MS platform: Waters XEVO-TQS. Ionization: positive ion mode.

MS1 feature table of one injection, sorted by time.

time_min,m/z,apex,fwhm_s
6.00,326.502,2.5e7,18
6.00,326.374,2.4e7,16
6.00,328.870,2.0e7,22
6.00,328.806,2.0e7,22
6.00,328.742,2.0e7,22
6.00,328.678,2.0e7,20
6.00,326.310,1.9e7,12
6.00,328.614,1.7e7,20
6.00,328.486,1.6e7,12
6.00,328.998,1.6e7,22
6.00,328.422,1.5e7,8
6.00,284.323,1.4e7,49
6.03,496.116,6.5e7,12
6.03,495.988,6.5e7,12
6.03,495.860,6.3e7,12
6.03,496.180,6.1e7,37
6.03,495.796,5.9e7,12
6.03,495.924,5.9e7,12
6.03,496.052,5.7e7,12
6.03,496.244,5.4e7,12
6.03,495.668,5.3e7,12
6.03,495.732,5.1e7,12
6.03,496.308,4.7e7,12
6.03,495.604,4.2e7,12
6.03,496.372,4.0e7,12
6.03,495.540,3.3e7,12
6.03,326.758,3.1e7,16
6.03,496.436,3.1e7,12
6.03,326.630,3.0e7,16
6.03,496.628,2.2e7,8
6.03,327.142,1.9e7,14
6.03,328.934,1.8e7,24
6.03,328.550,1.7e7,18
6.03,329.062,1.5e7,22
6.07,227.998,6.5e7,6
6.07,227.934,6.3e7,6
6.07,227.806,6.3e7,6
6.07,227.742,6.2e7,6
6.07,228.126,6.2e7,6
6.07,228.062,6.1e7,6
6.07,227.870,6.0e7,6
6.07,227.614,5.5e7,6
6.07,227.678,5.5e7,6
6.07,228.190,5.3e7,6
6.07,228.254,5.1e7,6
6.07,228.318,4.4e7,6
6.07,227.550,4.2e7,6
6.07,496.500,2.8e7,12
6.07,496.564,2.3e7,8
6.07,497.140,1.8e7,8
6.10,733.895,2.2e7,10
6.17,612.285,1.3e8,8
6.17,567.994,1.3e8,8
6.17,568.185,1.3e8,8
6.17,567.865,1.3e8,8
6.17,567.802,1.3e8,8
6.17,567.929,1.3e8,8
6.17,568.057,1.3e8,8
6.17,568.121,1.3e8,8
6.17,567.737,1.3e8,8
6.17,612.349,1.3e8,8
6.17,611.581,1.3e8,8
6.17,524.086,1.3e8,8
6.17,524.022,1.2e8,8
6.17,523.894,1.2e8,8
6.17,523.958,1.2e8,6
6.17,567.673,1.2e8,8
6.17,568.250,1.2e8,8
6.17,567.609,1.1e8,8
6.17,524.214,1.1e8,6
6.17,612.413,1.1e8,8
6.17,568.313,1.1e8,8
6.17,523.702,1.1e8,6
6.17,524.278,1.1e8,6
6.17,612.477,1.0e8,8
6.17,612.541,9.3e7,8
6.17,524.342,8.5e7,6
6.17,612.669,8.3e7,8
6.20,744.584,1.3e8,6
6.20,789.259,1.3e8,8
6.20,700.484,1.3e8,8
6.20,700.740,1.3e8,6
6.20,700.612,1.3e8,6
6.20,745.096,1.3e8,6
6.20,832.527,1.3e8,8
6.20,469.234,1.3e8,6
6.20,833.167,1.3e8,8
6.20,656.513,1.3e8,8
6.20,656.448,1.3e8,8
6.20,701.060,1.3e8,6
6.20,700.676,1.3e8,6
6.20,700.932,1.3e8,6
6.20,700.996,1.3e8,6
6.20,700.868,1.3e8,8
6.20,700.804,1.3e8,6
6.20,789.323,1.3e8,8
6.20,655.552,1.3e8,8
6.20,491.187,1.3e8,6
6.20,701.124,1.3e8,6
6.20,745.224,1.3e8,6
